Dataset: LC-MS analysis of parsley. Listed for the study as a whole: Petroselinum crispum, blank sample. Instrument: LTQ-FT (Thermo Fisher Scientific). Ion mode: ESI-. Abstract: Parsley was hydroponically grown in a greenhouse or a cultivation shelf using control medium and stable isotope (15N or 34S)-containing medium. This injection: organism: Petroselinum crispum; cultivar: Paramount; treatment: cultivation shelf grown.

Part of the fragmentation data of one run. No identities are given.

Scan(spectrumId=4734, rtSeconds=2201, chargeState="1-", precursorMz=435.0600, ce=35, ions=[(241.0224, 999), (389.1944, 23)])

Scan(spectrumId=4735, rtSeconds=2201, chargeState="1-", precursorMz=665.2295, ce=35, ions=[(221.1065, 35), (243.2459, 33), (245.1645, 42), (251.0814, 78), (274.9351, 28), (305.1631, 78), (311.0956, 36), (323.2487, 98), (341.0067, 372), (365.1371, 95), (371.0085, 41), (383.2169, 999), (413.2305, 92), (443.4094, 31), (467.2701, 54), (503.2263, 224), (505.2568, 48), (509.4512, 32), (527.5399, 31), (531.2960, 53), (545.3108, 407), (569.3745, 82), (587.2275, 104), (605.2816, 43), (619.0970, 46), (621.3099, 129), (634.5772, 29), (647.3164, 162)])

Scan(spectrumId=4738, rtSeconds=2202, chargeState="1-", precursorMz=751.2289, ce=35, ions=[(707.4059, 999)])

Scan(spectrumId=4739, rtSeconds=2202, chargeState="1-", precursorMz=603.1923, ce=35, ions=[(413.2598, 111), (431.1526, 999), (465.2554, 34), (585.1742, 173)])

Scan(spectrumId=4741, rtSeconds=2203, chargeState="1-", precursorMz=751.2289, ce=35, ions=[(708.3124, 999)])

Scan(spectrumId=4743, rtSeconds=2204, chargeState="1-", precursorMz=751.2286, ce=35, ions=[(707.3502, 999)])

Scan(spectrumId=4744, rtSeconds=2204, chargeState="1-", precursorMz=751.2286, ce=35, ions=[(708.3211, 999)])

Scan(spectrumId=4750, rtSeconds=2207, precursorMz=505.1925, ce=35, ions=[(157.0061, 74), (160.9099, 181), (166.8536, 147), (172.9745, 87), (174.8895, 131), (179.0130, 411), (193.2180, 112), (205.1161, 71), (221.1282, 653), (262.8370, 299), (275.0574, 107), (299.3158, 64), (306.0293, 106), (322.8164, 65), (329.1950, 75), (335.0540, 289), (343.1508, 268), (383.2856, 73), (385.3187, 102), (414.2350, 71), (425.3013, 104), (443.4765, 114), (445.2893, 224), (459.3703, 999), (461.0926, 209), (470.2873, 79), (485.4225, 275), (487.1360, 881)])

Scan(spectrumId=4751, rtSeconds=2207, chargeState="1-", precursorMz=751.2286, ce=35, ions=[(707.3544, 45), (709.2635, 999)])

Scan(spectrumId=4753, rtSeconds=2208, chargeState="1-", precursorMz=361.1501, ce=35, ions=[(167.0169, 53), (181.0891, 315), (183.0802, 161), (211.1501, 26), (317.2916, 65), (329.2888, 594), (343.2112, 999)])

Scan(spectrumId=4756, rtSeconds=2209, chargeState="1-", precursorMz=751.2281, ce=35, ions=[(707.2880, 45), (709.2869, 999)])

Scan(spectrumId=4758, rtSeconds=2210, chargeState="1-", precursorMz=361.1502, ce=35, ions=[(167.1402, 77), (181.0751, 374), (183.0574, 174), (199.2325, 21), (211.0253, 21), (317.2393, 56), (329.2079, 814), (343.1550, 999)])

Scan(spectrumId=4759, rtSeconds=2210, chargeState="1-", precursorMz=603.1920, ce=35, ions=[(189.0880, 26), (301.1343, 132), (371.2026, 24), (389.2668, 114), (413.2434, 20), (414.2787, 20), (415.2191, 51), (419.2518, 35), (431.1938, 150), (432.2289, 263), (433.2842, 999), (543.3118, 51), (545.3444, 65), (561.3279, 139), (586.5178, 46), (587.3349, 195)])

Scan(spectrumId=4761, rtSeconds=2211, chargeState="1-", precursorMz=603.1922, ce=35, ions=[(301.1817, 190), (371.2125, 25), (389.2180, 86), (413.1232, 21), (414.3130, 56), (415.2376, 44), (431.2079, 140), (432.2543, 303), (433.2131, 999), (543.2784, 59), (545.2669, 34), (561.2535, 119), (586.3229, 83), (587.3832, 245)])

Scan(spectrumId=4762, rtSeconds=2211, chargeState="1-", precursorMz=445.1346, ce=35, ions=[(156.1841, 36), (157.0116, 101), (158.8996, 45), (160.9697, 33), (163.0008, 36), (175.0193, 146), (193.0009, 28), (201.0830, 35), (207.1332, 38), (217.0739, 120), (219.0433, 28), (239.2267, 28), (259.1120, 48), (261.1366, 30), (265.0257, 280), (277.1059, 237), (281.2249, 45), (283.1477, 899), (319.0666, 48), (335.1758, 68), (337.1682, 999), (357.1122, 79), (361.3236, 52), (385.0639, 45), (399.4138, 108), (401.3616, 40), (409.4557, 27), (427.2823, 167)])

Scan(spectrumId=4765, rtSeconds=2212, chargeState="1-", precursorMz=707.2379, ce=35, ions=[(221.0813, 42), (315.2708, 34), (323.1210, 23), (341.3102, 43), (358.9907, 30), (433.1246, 22), (441.2486, 28), (459.3422, 88), (485.1521, 129), (487.2089, 44), (503.3043, 754), (505.1843, 97), (521.3192, 45), (527.2964, 21), (528.9327, 23), (545.2915, 86), (547.3177, 101), (603.4631, 66), (617.3610, 126), (621.4437, 140), (635.2567, 35), (647.4204, 953), (660.4291, 56), (661.2590, 22), (663.3721, 106), (665.4328, 999), (666.2530, 23), (677.4202, 28)])

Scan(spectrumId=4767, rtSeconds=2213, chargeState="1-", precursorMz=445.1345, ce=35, ions=[(149.0274, 22), (155.0092, 23), (157.0184, 95), (159.0884, 26), (174.9731, 112), (176.9333, 30), (193.1478, 23), (199.2011, 38), (200.9349, 85), (207.1770, 31), (217.0692, 133), (233.0512, 26), (239.1588, 33), (240.9511, 30), (247.1119, 21), (265.2025, 108), (277.1586, 176), (283.0969, 621), (325.2730, 36), (335.0615, 87), (337.1129, 999), (357.1797, 42), (382.9989, 24), (385.3813, 60), (399.2013, 64), (400.1578, 23), (401.2878, 62), (427.1228, 222)])

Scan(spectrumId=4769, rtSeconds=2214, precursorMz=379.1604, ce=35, ions=[(110.9925, 59), (126.9787, 923), (153.0443, 22), (160.9221, 32), (171.0020, 361), (189.1056, 26), (207.1149, 121), (215.0099, 22), (217.1292, 78), (241.0612, 244), (291.3235, 21), (297.2390, 26), (299.1498, 22), (307.2635, 25), (332.8730, 25), (335.1705, 140), (342.2818, 25), (349.0318, 22), (361.2194, 999)])

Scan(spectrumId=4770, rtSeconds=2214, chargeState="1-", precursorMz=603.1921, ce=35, ions=[(189.0849, 20), (413.2457, 126), (414.1708, 31), (431.1703, 999), (432.2426, 227), (465.2751, 34), (585.2446, 129), (586.3303, 48)])

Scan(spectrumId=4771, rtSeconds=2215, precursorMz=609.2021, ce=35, ions=[(284.8850, 64), (408.0798, 24), (433.4944, 28), (447.2302, 155), (476.5278, 24), (489.3274, 103), (519.3054, 34), (521.1605, 21), (529.1038, 53), (554.0722, 25), (563.1989, 45), (565.3730, 999), (590.2741, 26), (591.3067, 124)])

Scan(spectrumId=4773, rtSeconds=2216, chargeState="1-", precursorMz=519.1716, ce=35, ions=[(174.8658, 26), (343.1956, 999), (361.1073, 20), (457.3007, 124), (475.2643, 130), (501.3019, 148)])

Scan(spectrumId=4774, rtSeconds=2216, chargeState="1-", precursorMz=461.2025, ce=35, ions=[(143.0709, 20), (148.9592, 89), (160.8984, 34), (190.9953, 162), (233.0583, 503), (250.9163, 29), (253.2900, 22), (263.2289, 202), (293.1998, 999), (329.0419, 26), (341.1103, 34), (355.1551, 26), (415.0653, 125), (417.2397, 40), (442.7465, 44), (443.4002, 162)])

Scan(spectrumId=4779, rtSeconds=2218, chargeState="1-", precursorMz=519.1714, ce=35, ions=[(174.8947, 23), (343.2076, 999), (457.3325, 68), (475.2224, 104), (501.2364, 80)])

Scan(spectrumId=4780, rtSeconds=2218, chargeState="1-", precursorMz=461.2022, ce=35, ions=[(149.0943, 66), (160.9893, 56), (191.0942, 125), (233.1316, 376), (263.1407, 193), (293.1644, 999), (329.3437, 42), (415.2742, 192), (417.1421, 45), (443.2297, 155)])

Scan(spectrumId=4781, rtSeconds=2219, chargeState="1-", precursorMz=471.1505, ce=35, ions=[(263.0834, 999), (320.2398, 32), (391.0851, 90), (424.7631, 136), (427.1903, 45)])

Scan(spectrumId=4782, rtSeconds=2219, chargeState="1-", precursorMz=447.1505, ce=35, ions=[(359.2538, 21), (401.2047, 999)])

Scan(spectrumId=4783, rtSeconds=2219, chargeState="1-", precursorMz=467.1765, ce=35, ions=[(145.0442, 95), (207.1367, 50), (305.2010, 58), (339.2505, 999), (449.2100, 63)])

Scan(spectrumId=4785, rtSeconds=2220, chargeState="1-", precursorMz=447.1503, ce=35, ions=[(401.2245, 999)])

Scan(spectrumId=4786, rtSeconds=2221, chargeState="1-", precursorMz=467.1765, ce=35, ions=[(144.9894, 92), (207.1107, 52), (305.1760, 48), (339.1418, 999), (449.1975, 60)])

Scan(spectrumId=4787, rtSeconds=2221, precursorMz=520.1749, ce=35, ions=[(175.0294, 33), (343.2205, 751), (344.1821, 999), (386.4030, 28), (457.2736, 37), (458.3489, 99), (460.3007, 24), (475.3497, 48), (476.3698, 170), (501.3535, 52), (502.3765, 249)])

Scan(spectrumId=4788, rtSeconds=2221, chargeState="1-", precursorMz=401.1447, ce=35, ions=[(125.0065, 26), (158.9572, 22), (161.0058, 241), (190.9814, 23), (233.0886, 79), (239.1819, 41), (269.0873, 999), (293.1100, 74)])

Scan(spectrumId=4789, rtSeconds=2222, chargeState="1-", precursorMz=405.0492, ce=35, ions=[(241.0049, 999)])

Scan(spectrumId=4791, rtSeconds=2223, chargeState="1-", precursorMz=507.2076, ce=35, ions=[(461.2534, 792), (462.3547, 999), (464.2428, 31), (489.3064, 32)])

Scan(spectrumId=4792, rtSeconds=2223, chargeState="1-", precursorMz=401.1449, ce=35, ions=[(125.0417, 32), (161.0222, 183), (233.1544, 51), (269.2082, 999), (293.1246, 52)])

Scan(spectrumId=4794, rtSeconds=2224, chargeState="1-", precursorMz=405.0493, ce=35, ions=[(241.0000, 999)])

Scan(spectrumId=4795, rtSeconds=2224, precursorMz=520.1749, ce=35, ions=[(343.2320, 637), (344.3071, 999), (358.1291, 30), (362.3290, 34), (457.3492, 28), (458.2668, 60), (475.3671, 25), (476.2759, 173), (501.3212, 39), (502.2115, 175)])

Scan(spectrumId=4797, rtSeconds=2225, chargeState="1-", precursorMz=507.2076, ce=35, ions=[(461.2869, 999), (462.3765, 551)])

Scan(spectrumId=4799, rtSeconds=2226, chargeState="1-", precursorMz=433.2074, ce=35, ions=[(142.9965, 89), (148.9691, 272), (160.9016, 278), (176.8821, 480), (179.0161, 999), (185.0780, 380), (194.1044, 79), (235.2759, 105), (251.9692, 188), (253.2557, 106), (273.2728, 79), (288.1970, 149), (290.2723, 263), (301.3392, 487), (304.1926, 83), (309.8384, 153), (315.3161, 155), (345.0970, 235), (346.2949, 410), (352.2322, 134), (379.2176, 314), (387.1739, 905), (389.2562, 180), (400.2591, 83), (401.2214, 115), (402.4684, 175), (413.1466, 530), (415.3978, 464)])

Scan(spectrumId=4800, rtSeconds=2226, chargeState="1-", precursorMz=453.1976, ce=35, ions=[(131.0260, 24), (141.1064, 28), (148.9816, 171), (159.1189, 27), (173.1761, 56), (191.0676, 73), (249.1765, 103), (259.1717, 32), (267.2054, 64), (273.0787, 21), (277.0633, 40), (288.9414, 33), (290.1653, 70), (291.1927, 345), (301.1510, 24), (303.3002, 66), (309.1996, 80), (319.0700, 41), (321.2648, 999), (333.1519, 107), (337.1512, 96), (363.2707, 26), (391.2970, 28), (417.3004, 24), (435.3653, 156)])

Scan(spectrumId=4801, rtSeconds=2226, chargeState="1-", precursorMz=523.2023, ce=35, ions=[(161.0781, 28), (193.1605, 30), (199.2199, 22), (220.9391, 47), (235.1768, 50), (263.0988, 83), (325.0914, 33), (343.2574, 68), (344.9406, 33), (347.1632, 42), (361.2531, 223), (379.3854, 27), (395.3430, 41), (408.6805, 27), (425.2166, 999), (437.2275, 26), (443.2040, 34), (462.7165, 42), (477.2169, 526), (479.1402, 330), (480.0042, 22), (493.3821, 42), (505.2667, 955)])

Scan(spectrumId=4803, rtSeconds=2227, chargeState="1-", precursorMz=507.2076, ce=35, ions=[(461.2399, 999)])

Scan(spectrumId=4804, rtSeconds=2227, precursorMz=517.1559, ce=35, ions=[(161.0439, 23), (193.1079, 22), (341.1820, 999), (359.2118, 87), (401.4158, 64), (455.3582, 73), (473.3083, 590), (499.2161, 91)])

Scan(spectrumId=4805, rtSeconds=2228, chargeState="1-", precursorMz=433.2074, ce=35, ions=[(139.0515, 124), (142.8724, 142), (148.9230, 107), (160.1324, 48), (161.9536, 46), (172.9907, 88), (176.9984, 45), (178.8411, 138), (180.0060, 82), (190.9864, 79), (199.1869, 52), (205.1433, 112), (226.2670, 23), (235.0604, 34), (247.2280, 194), (253.2867, 199), (255.1043, 235), (269.2937, 29), (301.3308, 61), (328.4021, 81), (345.1786, 140), (361.2981, 22), (387.1741, 385), (389.3312, 116), (400.4865, 175), (413.1152, 167), (415.2879, 999)])

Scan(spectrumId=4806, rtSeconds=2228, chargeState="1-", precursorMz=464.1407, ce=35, ions=[(149.1243, 88), (153.0251, 126), (191.1191, 111), (221.8979, 95), (234.2230, 146), (266.3233, 120), (267.2378, 172), (282.9919, 105), (293.1389, 132), (294.2536, 358), (295.2308, 490), (300.9718, 158), (309.0097, 110), (331.0568, 209), (373.3114, 268), (376.2255, 146), (377.3160, 402), (383.1067, 93), (384.1548, 575), (385.2339, 178), (390.3515, 138), (391.4053, 454), (417.2600, 571), (418.4094, 195), (419.7240, 537), (420.5035, 118), (445.2121, 476), (446.2207, 999)])

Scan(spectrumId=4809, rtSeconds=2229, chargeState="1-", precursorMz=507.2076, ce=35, ions=[(461.2576, 999)])

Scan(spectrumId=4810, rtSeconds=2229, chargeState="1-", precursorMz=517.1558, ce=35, ions=[(175.0019, 23), (341.1752, 999), (359.3204, 117), (401.2850, 96), (455.2329, 56), (473.2509, 573), (499.3338, 79)])

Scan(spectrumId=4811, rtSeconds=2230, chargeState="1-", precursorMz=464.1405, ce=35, ions=[(137.9829, 115), (149.8187, 154), (160.7992, 140), (267.0136, 107), (294.1117, 775), (295.3292, 225), (325.1348, 85), (330.1482, 82), (331.3516, 999), (332.3719, 92), (343.7307, 154), (346.2624, 125), (359.1783, 115), (370.3943, 94), (373.1934, 535), (374.2807, 153), (376.1494, 174), (377.2058, 592), (384.2498, 522), (391.2839, 277), (409.2669, 164), (414.2899, 226), (417.2533, 269), (419.0429, 149), (420.1518, 265), (431.8751, 194), (445.3706, 894), (446.4601, 753)])

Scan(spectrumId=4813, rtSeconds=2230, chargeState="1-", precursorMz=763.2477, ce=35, ions=[(284.3192, 22), (317.3232, 29), (329.4058, 34), (361.1584, 999), (446.7434, 24), (504.7424, 62), (541.3051, 32), (542.3221, 27), (565.5114, 27), (571.0436, 20), (572.8848, 31), (587.3432, 46), (601.2833, 68), (656.6055, 76), (661.3594, 131), (665.2064, 37), (668.3605, 63), (672.2505, 77), (675.1381, 29), (719.4155, 56), (734.4893, 32), (744.4299, 164), (745.4759, 25), (747.4481, 43)])

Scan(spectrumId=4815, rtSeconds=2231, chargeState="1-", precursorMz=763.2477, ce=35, ions=[(254.2743, 34), (266.1147, 23), (329.3948, 34), (361.2086, 999), (467.3366, 24), (601.4749, 82), (624.3240, 29), (643.3348, 24), (671.0595, 26), (675.3954, 35), (701.2842, 50), (719.3809, 33), (740.7020, 67), (745.2313, 22)])

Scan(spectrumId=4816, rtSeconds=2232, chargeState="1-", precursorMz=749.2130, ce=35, ions=[(220.9584, 26), (304.9360, 24), (381.1601, 49), (399.1498, 21), (442.8525, 25), (465.0556, 30), (705.2493, 999)])

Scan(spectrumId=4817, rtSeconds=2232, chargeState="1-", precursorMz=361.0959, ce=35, ions=[(171.0453, 20), (237.0887, 240), (281.1616, 999), (317.2039, 128), (329.1907, 79), (343.2016, 38)])
